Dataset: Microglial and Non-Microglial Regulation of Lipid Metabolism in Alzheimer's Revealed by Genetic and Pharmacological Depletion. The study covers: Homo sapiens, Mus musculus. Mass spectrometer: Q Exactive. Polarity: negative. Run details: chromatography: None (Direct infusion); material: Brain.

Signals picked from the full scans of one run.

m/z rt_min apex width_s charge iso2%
809.588 2.01 1.4e5 42 1 -
800.562 2.01 1.3e5 45 - -
830.624 2.01 1.2e5 13 - -
872.516 2.01 1.1e5 3 - -
741.500 2.01 1.0e5 15 - -
798.556 2.02 5.7e5 10 - -
822.558 2.02 2.1e5 17 - -
793.555 2.02 2.0e5 7 - -
874.485 2.02 1.3e5 52 - -
874.649 2.02 1.3e5 14 - -
834.575 2.02 1.1e5 18 - -
754.548 2.02 1.1e5 6 - -
946.577 2.02 1.1e5 25 - -
746.558 2.02 1.1e5 7 - -
876.931 2.04 1.1e5 19 - -
579.445 2.04 1.1e5 12 - -
631.485 2.05 1.4e5 118 - -
908.919 2.06 1.7e5 21 - -
955.926 2.06 1.4e5 29 - -
752.942 2.06 1.3e5 17 - -
806.499 2.06 1.2e5 5 - -
537.265 2.06 1.1e5 18 - -
795.530 2.08 1.7e5 36 - -
760.582 2.08 1.4e5 21 - -
826.935 2.08 1.1e5 17 - -
783.568 2.08 1.1e5 12 - -
879.497 2.08 1.0e5 12 - -
808.927 2.08 1.8e5 24 - -
851.609 2.08 1.4e5 10 - -
805.471 2.08 1.3e5 23 - -
633.501 2.08 1.3e5 84 - -
850.567 2.08 1.2e5 16 - -
776.938 2.08 1.2e5 7 - -
718.531 2.09 1.5e5 25 - -
877.623 2.09 1.2e5 15 - -
779.477 2.09 1.1e5 28 - -
768.513 2.10 1.9e5 9 - -
860.937 2.10 1.2e5 34 - -
726.942 2.11 1.1e5 11 - -
510.377 2.11 1.1e5 5 - -
652.949 2.12 1.3e5 37 - -
531.302 2.13 1.3e5 31 - -
787.526 2.17 4.0e5 5 - -
758.930 2.17 1.3e5 4 - -
572.478 2.17 1.1e5 13 - -
715.564 2.18 1.3e5 24 - -
754.512 2.18 1.1e5 4 - -
776.555 2.19 3.6e5 59 - -
575.944 2.19 1.2e5 7 - -
772.581 2.19 1.2e5 9 - -
558.952 2.19 1.1e5 20 - -
726.942 2.20 1.2e5 37 - -
586.957 2.21 1.2e5 12 - -
643.444 2.21 1.2e5 14 - -
893.617 2.21 1.1e5 5 - -
944.507 2.22 1.3e5 103 - -
781.473 2.22 1.3e5 35 - -
818.579 2.22 1.3e5 5 - -
845.543 2.22 1.2e5 17 - -
778.534 2.22 1.3e5 7 - -
880.607 2.23 1.3e5 27 - -
814.719 2.24 1.4e5 62 - -
851.493 2.24 1.2e5 16 - -
776.938 2.24 1.1e5 9 - -
798.555 2.25 5.6e5 12 - -
787.526 2.26 4.0e5 7 - -
545.318 2.26 1.3e5 48 - -
895.577 2.27 1.1e5 10 - -
870.618 2.28 1.2e5 9 - -
826.935 2.28 1.2e5 20 - -
807.675 2.31 1.3e5 20 - -
855.933 2.31 1.1e5 5 - -
878.517 2.32 1.1e5 8 - -
743.437 2.32 1.1e5 3 - -
823.540 2.32 1.1e5 34 - -
783.568 2.32 1.0e5 8 - -
787.526 2.33 4.5e5 21 - -
851.609 2.33 1.1e5 14 - -
778.533 2.34 1.2e5 10 - -
786.927 2.36 1.1e5 7 - -
746.408 2.37 1.2e5 13 - -
851.493 2.37 1.2e5 10 - -
726.453 2.38 1.6e5 21 - -
903.601 2.40 1.5e5 114 - -
676.945 2.40 1.5e5 33 - -
830.482 2.40 1.3e5 105 - -
730.562 2.40 1.3e5 41 - -
953.835 2.40 1.2e5 19 - -
877.669 2.40 1.1e5 30 - -
568.265 2.40 1.1e5 9 - -
921.845 2.40 1.0e5 13 - -
793.556 2.41 2.0e5 9 - -
593.447 2.41 1.0e5 4 - -
751.425 2.42 1.1e5 6 - -
798.555 2.42 5.7e5 8 - -
821.466 2.42 1.0e5 3 - -
768.512 2.44 2.1e5 10 - -
656.572 2.44 1.0e5 7 - -
572.478 2.44 1.0e5 19 - -
923.609 2.45 1.2e5 4 - -
760.582 2.45 1.1e5 40 - -
877.623 2.45 1.1e5 4 - -
689.482 2.46 1.3e5 77 - -
912.456 2.47 1.2e5 34 - -
832.540 2.47 1.0e5 18 - -
946.577 2.48 1.2e5 5 - -
953.835 2.49 1.1e5 5 - -
798.555 2.50 5.3e5 6 - -
760.483 2.50 1.3e5 14 - -
660.445 2.50 1.1e5 8 - -
832.498 2.51 1.6e5 34 - -
898.485 2.51 1.3e5 43 - -
780.408 2.51 1.1e5 12 - -
504.954 2.51 1.0e5 7 - -
807.675 2.53 1.1e5 24 - -
743.438 2.54 1.2e5 8 - -
860.937 2.55 1.1e5 15 - -
855.933 2.56 1.1e5 7 - -
680.507 2.56 1.4e5 76 - -
908.637 2.56 1.3e5 15 - -
718.528 2.56 1.2e5 6 - -
876.931 2.56 1.1e5 9 - -
670.940 2.56 1.1e5 4 - -
918.925 2.57 1.2e5 49 - -
870.618 2.57 1.0e5 12 - -
876.583 2.58 1.7e5 68 - -
946.577 2.58 1.1e5 2 - -
800.562 2.60 1.2e5 11 - -
880.609 2.61 1.3e5 11 - -
655.504 2.61 1.2e5 9 - -
809.933 2.62 1.5e5 17 - -
625.941 2.63 1.8e5 37 - -
975.917 2.63 1.5e5 24 - -
746.555 2.63 1.2e5 7 - -
783.528 2.63 1.4e5 30 - -
510.455 2.63 1.1e5 8 - -
851.493 2.64 1.1e5 23 - -
845.606 2.65 1.3e5 27 - -
579.445 2.65 1.1e5 7 - -
686.950 2.65 1.1e5 7 - -
569.439 2.65 1.0e5 4 - -
787.526 2.66 4.9e5 8 - -
778.533 2.66 1.4e5 9 - -
878.518 2.66 1.2e5 10 - -
534.952 2.66 1.1e5 4 - -
843.627 2.67 1.6e5 84 - -
752.555 2.67 1.4e5 43 - -
890.680 2.67 1.1e5 15 - -
768.512 2.68 2.1e5 7 - -
858.654 2.68 1.6e5 47 - -
531.302 2.68 1.5e5 7 - -
610.448 2.68 1.2e5 3 - -
662.535 2.68 1.2e5 18 - -
884.444 2.68 1.1e5 7 - -
718.534 2.68 1.1e5 7 - -
670.939 2.68 1.0e5 15 - -
850.567 2.69 1.4e5 18 - -
888.932 2.69 1.3e5 83 - -
608.949 2.69 1.1e5 9 - -
856.533 2.70 1.1e5 3 - -
668.960 2.70 1.1e5 8 - -
558.952 2.70 1.1e5 14 - -
821.932 2.70 1.0e5 10 - -
633.501 2.70 1.0e5 10 - -
808.927 2.72 1.5e5 24 - -
643.444 2.72 1.3e5 13 - -
783.568 2.72 1.2e5 25 - -
741.500 2.73 1.1e5 11 - -
877.623 2.73 1.1e5 27 - -
814.718 2.75 1.2e5 4 - -
845.542 2.76 1.1e5 9 - -
630.537 2.77 1.3e5 109 - -
660.445 2.78 1.1e5 6 - -
776.939 2.78 1.1e5 52 - -
776.554 2.81 3.5e5 9 - -
833.516 2.81 1.2e5 12 - -
855.933 2.81 1.2e5 7 - -
610.448 2.81 1.2e5 14 - -
814.719 2.82 1.2e5 14 - -
741.500 2.83 1.1e5 4 - -
786.522 2.83 8.5e5 13 - -
746.556 2.83 1.5e5 13 - -
721.500 2.83 1.4e5 35 - -
860.937 2.83 1.3e5 24 - -
781.473 2.83 1.3e5 18 - -
872.516 2.83 1.2e5 10 - -
838.536 2.83 1.1e5 8 - -
658.946 2.83 1.1e5 5 - -
923.609 2.83 1.1e5 16 - -
889.668 2.83 1.0e5 12 - -
908.637 2.84 1.6e5 41 - -
809.562 2.84 1.0e5 8 - -
768.513 2.85 1.6e5 4 - -
776.548 2.86 3.2e5 22 - -
693.441 2.86 1.4e5 7 - -
785.486 2.86 1.3e5 19 - -
776.433 2.86 1.1e5 4 - -
769.499 2.88 1.3e5 77 - -
586.957 2.88 1.2e5 37 - -
770.566 2.88 1.0e5 7 - -
786.927 2.89 1.2e5 30 - -
880.607 2.89 1.1e5 8 - -
786.944 2.90 1.2e5 7 - -
718.529 2.90 1.4e5 12 - -
912.456 2.90 1.2e5 25 - -
632.445 2.90 1.1e5 7 - -
801.481 2.91 1.3e5 44 - -
593.447 2.91 1.1e5 7 - -
823.539 2.91 1.1e5 18 - -
781.512 2.93 1.1e5 28 - -
848.561 2.94 1.3e5 8 - -
730.562 2.94 1.1e5 8 - -
575.944 2.94 1.1e5 4 - -
670.939 2.94 1.1e5 4 - -
822.558 2.95 2.0e5 13 - -
861.544 2.95 1.2e5 6 - -
826.935 2.96 1.3e5 75 - -
806.498 2.97 1.0e5 6 - -
878.518 2.98 1.1e5 13 - -
834.575 3.00 1.0e5 8 - -
760.484 3.01 1.1e5 6 - -
778.534 3.02 1.1e5 5 - -
568.264 3.03 1.1e5 5 - -
823.540 3.04 1.2e5 10 - -
772.580 3.04 1.2e5 5 - -
776.477 3.04 1.1e5 8 - -
783.568 3.04 1.1e5 6 - -
870.618 3.04 1.1e5 8 - -
787.526 3.04 4.2e5 30 - -
560.452 3.04 1.3e5 21 - -
890.680 3.04 1.2e5 8 - -
662.536 3.04 1.1e5 7 - -
795.530 3.05 1.7e5 26 - -
732.551 3.05 1.5e5 95 - -
880.607 3.05 1.4e5 10 - -
877.669 3.05 1.3e5 19 - -
726.453 3.05 1.2e5 6 - -
946.577 3.05 1.1e5 7 - -
805.471 3.05 1.0e5 21 - -
781.473 3.06 1.2e5 18 - -
850.567 3.06 1.2e5 23 - -
851.609 3.06 1.1e5 21 - -
874.649 3.06 1.0e5 35 - -
838.536 3.07 1.1e5 9 - -
734.530 3.10 1.1e5 14 - -
821.933 3.11 1.2e5 15 - -
832.498 3.13 1.6e5 43 - -
670.939 3.13 1.4e5 19 - -
800.562 3.13 1.2e5 5 - -
743.438 3.13 1.1e5 4 - -
879.497 3.14 1.3e5 7 - -
809.562 3.16 1.2e5 10 - -
892.613 3.17 2.0e5 21 - -
531.302 3.17 1.1e5 24 - -
895.577 3.17 1.1e5 15 - -
686.950 3.17 1.3e5 34 - -
552.955 3.17 1.2e5 15 - -
786.927 3.17 1.1e5 4 - -
838.630 3.18 1.6e5 4 - -
893.580 3.18 1.4e5 40 - -
855.933 3.18 1.3e5 38 - -
751.425 3.20 1.1e5 4 - -
878.517 3.20 1.1e5 3 - -
746.556 3.21 1.4e5 15 - -
726.452 3.21 1.1e5 35 - -
859.622 3.22 1.6e5 104 - -
783.529 3.22 1.3e5 19 - -
953.835 3.22 1.3e5 39 - -
856.496 3.22 1.2e5 4 - -
855.520 3.22 1.1e5 7 - -
752.555 3.23 1.4e5 9 - -
741.500 3.23 1.1e5 8 - -
779.477 3.24 1.2e5 10 - -
805.471 3.24 1.1e5 9 - -
845.606 3.24 1.2e5 18 - -
760.582 3.24 1.2e5 8 - -
809.588 3.24 1.1e5 6 - -
818.933 3.24 1.0e5 4 - -
702.541 3.29 1.1e5 11 - -
528.447 3.31 1.1e5 17 - -
758.930 3.32 1.1e5 6 - -
849.593 3.33 1.1e5 6 - -
876.525 3.33 1.0e5 8 - -
768.513 3.34 1.9e5 3 - -
975.917 3.34 1.7e5 15 - -
558.952 3.34 1.7e5 19 - -
809.933 3.34 1.2e5 4 - -
638.949 3.34 1.1e5 11 - -
910.460 3.35 1.5e5 160 - -
786.927 3.35 1.2e5 12 - -
834.945 3.35 1.1e5 7 - -
895.483 3.36 1.3e5 10 - -
861.545 3.36 1.0e5 13 - -
814.719 3.37 1.2e5 14 - -
781.473 3.37 1.2e5 32 - -
751.425 3.37 1.1e5 6 - -
783.568 3.37 1.1e5 7 - -
821.932 3.38 1.1e5 6 - -
877.623 3.38 1.5e5 16 - -
772.581 3.38 1.2e5 8 - -
668.960 3.38 1.1e5 16 - -
691.941 3.38 1.0e5 13 - -
693.441 3.39 1.3e5 14 - -
877.668 3.39 1.1e5 3 - -
670.939 3.40 1.2e5 9 - -
822.558 3.41 2.2e5 19 - -
878.518 3.41 1.3e5 31 - -
818.933 3.41 1.2e5 7 - -
919.596 3.41 1.1e5 3 - -
633.501 3.41 1.1e5 23 - -
821.465 3.41 1.1e5 6 - -
643.444 3.42 1.2e5 4 - -
876.583 3.42 1.2e5 7 - -
528.447 3.43 1.5e5 10 - -
887.843 3.43 1.2e5 23 - -
659.516 3.43 1.1e5 12 - -
660.445 3.44 1.3e5 10 - -
531.302 3.44 1.1e5 20 - -
783.529 3.44 1.1e5 10 - -
726.942 3.45 1.3e5 23 - -
608.949 3.47 1.6e5 17 - -
795.530 3.47 1.4e5 12 - -
776.433 3.47 1.3e5 13 - -
741.500 3.47 1.1e5 5 - -
781.512 3.49 1.5e5 36 - -
754.512 3.49 1.2e5 20 - -
686.950 3.49 1.1e5 11 - -
809.932 3.49 1.1e5 6 - -
820.539 3.49 1.1e5 7 - -
743.438 3.50 1.2e5 10 - -
667.941 3.50 1.2e5 9 - -
758.931 3.52 1.2e5 9 - -
805.471 3.52 1.2e5 9 - -
734.530 3.52 1.1e5 10 - -
787.527 3.52 4.0e5 23 - -
769.498 3.52 1.2e5 12 - -
833.516 3.52 1.1e5 9 - -
845.606 3.52 1.1e5 5 - -
730.561 3.52 1.0e5 5 - -
770.566 3.55 1.0e5 8 - -
610.448 3.56 1.2e5 22 - -
752.555 3.57 1.4e5 12 - -
855.934 3.57 1.1e5 4 - -
744.411 3.63 1.3e5 53 - -
643.444 3.63 1.3e5 24 - -
660.445 3.63 1.2e5 6 - -
718.528 3.64 1.3e5 5 - -
809.933 3.64 1.1e5 4 - -
575.944 3.64 1.0e5 4 - -
810.596 3.65 1.2e5 6 - -
577.260 3.65 1.2e5 61 - -
793.434 3.65 1.0e5 6 - -
538.956 3.65 1.3e5 21 - -
795.531 3.65 1.2e5 7 - -
772.581 3.65 1.2e5 18 - -
632.445 3.65 1.1e5 7 - -
858.654 3.65 1.1e5 6 - -
638.949 3.65 1.1e5 12 - -
560.452 3.67 1.6e5 15 - -
833.516 3.67 1.2e5 6 - -
768.512 3.68 1.8e5 5 - -
823.540 3.68 1.4e5 6 - -
880.608 3.68 1.1e5 15 - -
861.544 3.69 1.4e5 4 - -
752.556 3.69 1.2e5 6 - -
630.537 3.69 1.2e5 8 - -
851.493 3.69 1.1e5 20 - -
776.939 3.69 1.1e5 32 - -
730.562 3.69 1.1e5 10 - -
724.429 3.71 1.6e5 22 - -
850.519 3.71 1.6e5 12 - -
876.582 3.71 1.2e5 19 - -
877.669 3.71 1.1e5 11 - -
814.719 3.72 1.1e5 9 - -
834.575 3.72 1.0e5 9 - -
832.498 3.73 1.5e5 19 - -
946.577 3.75 1.2e5 26 - -
809.933 3.75 1.2e5 7 - -
845.606 3.75 1.1e5 11 - -
787.526 3.77 3.9e5 19 - -
860.937 3.77 1.5e5 50 - -
638.949 3.77 1.3e5 15 - -
858.654 3.78 1.2e5 4 - -
626.525 3.78 1.1e5 6 - -
895.483 3.79 1.3e5 17 - -
833.516 3.79 1.2e5 10 - -
508.955 3.79 1.2e5 5 - -
752.556 3.82 1.4e5 5 - -
879.497 3.82 1.2e5 16 - -
552.955 3.83 1.4e5 29 - -
504.954 3.84 1.1e5 14 - -
781.556 3.85 1.3e5 28 - -
746.557 3.86 1.1e5 6 - -
693.441 3.87 1.3e5 16 - -
845.606 3.88 1.0e5 5 - -
768.512 3.92 2.1e5 7 - -
830.482 3.93 1.4e5 14 - -
809.588 3.94 1.1e5 10 - -
821.932 3.95 1.4e5 32 - -
630.537 3.95 1.3e5 10 - -
